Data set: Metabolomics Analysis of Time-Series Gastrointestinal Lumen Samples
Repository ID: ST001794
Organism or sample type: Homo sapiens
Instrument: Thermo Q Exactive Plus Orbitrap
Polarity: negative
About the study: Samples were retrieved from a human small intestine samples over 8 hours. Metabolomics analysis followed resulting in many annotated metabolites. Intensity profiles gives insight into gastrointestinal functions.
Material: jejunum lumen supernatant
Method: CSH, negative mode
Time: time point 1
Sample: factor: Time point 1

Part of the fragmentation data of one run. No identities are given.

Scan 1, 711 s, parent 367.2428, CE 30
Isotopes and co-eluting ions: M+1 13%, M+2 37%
(202.986 100); (217.002 63); (111.139 9)

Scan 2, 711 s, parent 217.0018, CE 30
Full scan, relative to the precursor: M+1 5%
(174.991 100); (217.002 75); (156.942 5); (132.980 4); (196.993 4); (199.151 1); (199.169 1)

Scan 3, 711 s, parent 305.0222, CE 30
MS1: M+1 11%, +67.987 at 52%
(141.015 100); (141.051 3); (99.005 2)

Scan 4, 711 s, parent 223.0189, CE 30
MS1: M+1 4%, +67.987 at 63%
(141.015 100); (141.050 4); (99.005 3)

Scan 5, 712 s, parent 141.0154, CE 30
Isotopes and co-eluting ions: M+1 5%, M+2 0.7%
(90.019 100); (137.992 99); (106.065 85); (94.100 83)

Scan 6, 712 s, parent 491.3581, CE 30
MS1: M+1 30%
(391.235 100); (409.248 45); (205.958 26); (257.836 21); (273.972 21); (106.001 20)

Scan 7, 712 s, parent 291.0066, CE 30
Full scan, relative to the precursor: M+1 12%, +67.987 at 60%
(127.000 100); (141.015 40); (127.036 4); (141.051 2); (99.005 2); (84.989 1); (232.924 1); (247.912 1)

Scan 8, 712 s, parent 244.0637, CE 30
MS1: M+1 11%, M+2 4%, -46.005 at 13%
(184.042 100); (198.228 11); (166.032 9); (94.537 2)

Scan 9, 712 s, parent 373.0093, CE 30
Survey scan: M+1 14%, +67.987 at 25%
(127.000 100); (141.015 77); (331.265 17); (209.003 6); (141.052 4); (127.036 3); (214.065 2); (96.105 2); (74.974 2)

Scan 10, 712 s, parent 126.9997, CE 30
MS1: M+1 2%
(93.708 100); (96.243 93)

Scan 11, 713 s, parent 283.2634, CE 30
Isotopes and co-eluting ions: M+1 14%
(283.263 100); (118.968 3)

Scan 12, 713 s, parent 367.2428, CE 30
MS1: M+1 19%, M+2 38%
(202.986 100); (217.002 95); (174.992 22); (357.033 16); (342.107 13)

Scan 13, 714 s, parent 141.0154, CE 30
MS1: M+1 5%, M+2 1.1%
(103.744 100); (74.980 86); (91.594 86)

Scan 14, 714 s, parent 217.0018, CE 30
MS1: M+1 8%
(174.991 100); (217.002 71); (156.942 5); (132.980 4); (199.160 3); (196.993 2); (175.029 1)

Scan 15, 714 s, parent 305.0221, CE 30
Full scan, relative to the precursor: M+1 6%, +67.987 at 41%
(141.015 100); (141.050 4); (99.005 3); (201.017 1)

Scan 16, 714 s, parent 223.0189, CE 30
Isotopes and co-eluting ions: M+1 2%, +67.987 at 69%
(141.015 100); (99.005 4); (141.052 3); (203.211 1)

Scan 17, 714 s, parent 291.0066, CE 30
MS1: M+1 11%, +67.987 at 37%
(127.000 100); (141.016 51); (197.196 7); (232.923 2); (141.051 2); (127.036 2); (203.829 1); (200.184 1); (179.130 1)

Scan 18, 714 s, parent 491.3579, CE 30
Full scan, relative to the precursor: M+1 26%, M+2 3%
(391.232 100); (409.246 50); (304.198 21); (221.988 21)

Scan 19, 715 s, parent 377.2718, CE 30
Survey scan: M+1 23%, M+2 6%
(130.953 100); (91.913 99); (261.107 99); (123.094 77)

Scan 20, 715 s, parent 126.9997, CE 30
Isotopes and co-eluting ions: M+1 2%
(101.990 100); (109.379 81); (85.179 77)

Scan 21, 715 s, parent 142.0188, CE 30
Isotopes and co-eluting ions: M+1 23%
(92.819 100); (113.567 90)

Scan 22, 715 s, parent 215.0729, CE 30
(215.073 100); (154.946 35); (149.115 12); (172.956 7); (147.100 6); (196.993 3); (93.052 2); (142.995 2); (143.999 1); (159.010 1); (138.037 1); (92.049 1); (158.006 1); (111.059 1); (72.880 1); (78.068 1)

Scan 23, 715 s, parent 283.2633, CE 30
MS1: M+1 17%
(283.263 100); (118.968 4)

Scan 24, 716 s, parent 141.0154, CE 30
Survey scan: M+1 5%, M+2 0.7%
(71.181 100); (133.658 87); (111.702 84); (110.735 83)

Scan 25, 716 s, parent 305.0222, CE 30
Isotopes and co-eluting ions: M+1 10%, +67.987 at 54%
(141.015 100); (141.051 3); (99.005 3)

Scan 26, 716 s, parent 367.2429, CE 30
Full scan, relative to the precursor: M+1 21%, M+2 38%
(202.986 100); (217.002 69); (87.439 17); (223.676 17); (108.712 17); (83.576 16)

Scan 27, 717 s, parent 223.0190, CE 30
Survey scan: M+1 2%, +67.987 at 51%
(141.015 100); (141.051 3); (99.005 3)

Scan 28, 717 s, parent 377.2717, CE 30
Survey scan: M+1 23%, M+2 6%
(202.396 100); (209.650 57); (159.949 57); (161.643 57); (181.443 53); (81.223 53); (207.176 53); (267.407 52)

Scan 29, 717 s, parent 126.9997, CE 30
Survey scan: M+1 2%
(70.858 100); (89.102 83)

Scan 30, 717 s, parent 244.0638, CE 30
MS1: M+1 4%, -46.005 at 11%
(184.042 100); (166.032 6); (234.129 2); (121.065 2)

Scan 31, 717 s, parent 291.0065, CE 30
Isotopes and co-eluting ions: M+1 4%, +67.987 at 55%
(127.000 100); (141.015 44); (127.036 2); (141.052 2); (203.211 1); (71.927 1); (112.959 1)

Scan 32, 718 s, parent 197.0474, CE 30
(115.075 100); (154.945 77); (115.039 38); (139.005 36); (176.929 27)

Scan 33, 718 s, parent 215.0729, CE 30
(215.073 100); (154.946 33); (149.115 11); (147.100 7); (172.957 6); (196.993 3); (142.996 2); (92.049 2); (143.998 1); (93.052 1); (138.037 1); (203.202 1); (158.007 1); (194.120 1); (136.022 1); (128.931 1)

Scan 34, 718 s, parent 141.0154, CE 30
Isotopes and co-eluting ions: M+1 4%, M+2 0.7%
(95.637 100); (106.963 83)

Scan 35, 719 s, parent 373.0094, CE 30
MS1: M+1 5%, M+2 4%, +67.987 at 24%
(127.000 100); (141.015 75); (331.266 24); (209.005 2); (188.846 2); (70.989 2)

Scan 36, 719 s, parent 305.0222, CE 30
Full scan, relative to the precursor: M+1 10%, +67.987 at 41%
(141.015 100); (141.051 2); (99.005 1)

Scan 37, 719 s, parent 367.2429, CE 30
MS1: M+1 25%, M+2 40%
(202.986 100); (217.002 33); (203.203 18); (203.223 18); (136.819 17); (86.064 16); (174.992 15)

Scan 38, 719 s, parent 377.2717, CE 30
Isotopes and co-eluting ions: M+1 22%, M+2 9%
(202.392 100); (102.956 88); (210.559 84); (279.427 78); (160.438 66)

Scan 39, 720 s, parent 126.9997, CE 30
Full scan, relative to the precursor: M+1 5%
(71.966 100); (88.406 93)

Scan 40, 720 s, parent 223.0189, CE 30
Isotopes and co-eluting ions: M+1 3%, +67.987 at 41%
(141.015 100); (99.005 4); (141.052 4)

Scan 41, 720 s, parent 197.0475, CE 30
(115.075 100); (115.039 52); (154.946 31); (176.928 22); (139.005 19); (153.090 17); (112.920 14); (182.004 13)

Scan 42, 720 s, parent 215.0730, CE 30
(215.073 100); (154.946 30); (149.115 10); (172.957 6); (147.100 5); (196.993 4); (143.998 1); (93.052 1); (159.010 1); (142.996 1); (138.037 1); (92.049 1)

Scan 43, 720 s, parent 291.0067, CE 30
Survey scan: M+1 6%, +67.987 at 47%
(127.000 100); (141.015 47); (127.035 3); (232.925 2); (141.051 2); (99.005 2)

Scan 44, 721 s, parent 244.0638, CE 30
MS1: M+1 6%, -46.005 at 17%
(184.042 100); (166.031 12); (167.656 3); (127.711 3); (116.345 3); (118.538 2); (79.195 2); (100.328 2); (80.667 2)

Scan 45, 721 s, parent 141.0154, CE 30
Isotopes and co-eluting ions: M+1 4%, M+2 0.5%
(128.577 100)

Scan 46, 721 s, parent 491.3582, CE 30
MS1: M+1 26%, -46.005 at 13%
(391.233 100); (409.245 26); (431.223 23); (430.424 23); (203.224 22); (110.843 22); (172.845 18)

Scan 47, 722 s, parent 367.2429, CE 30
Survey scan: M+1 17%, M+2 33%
(202.986 100); (217.001 93); (201.208 58)

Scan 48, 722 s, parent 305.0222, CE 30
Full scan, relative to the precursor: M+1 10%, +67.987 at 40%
(141.015 100); (141.052 1); (99.005 1)

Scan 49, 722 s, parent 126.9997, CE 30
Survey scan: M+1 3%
(79.308 100); (70.561 100); (86.831 94)

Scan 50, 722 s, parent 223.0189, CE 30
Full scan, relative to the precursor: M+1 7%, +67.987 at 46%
(141.015 100); (99.005 4); (141.052 3)

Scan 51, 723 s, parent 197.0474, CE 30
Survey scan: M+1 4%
(115.075 100); (115.039 62); (139.005 20); (154.946 18); (176.928 17)
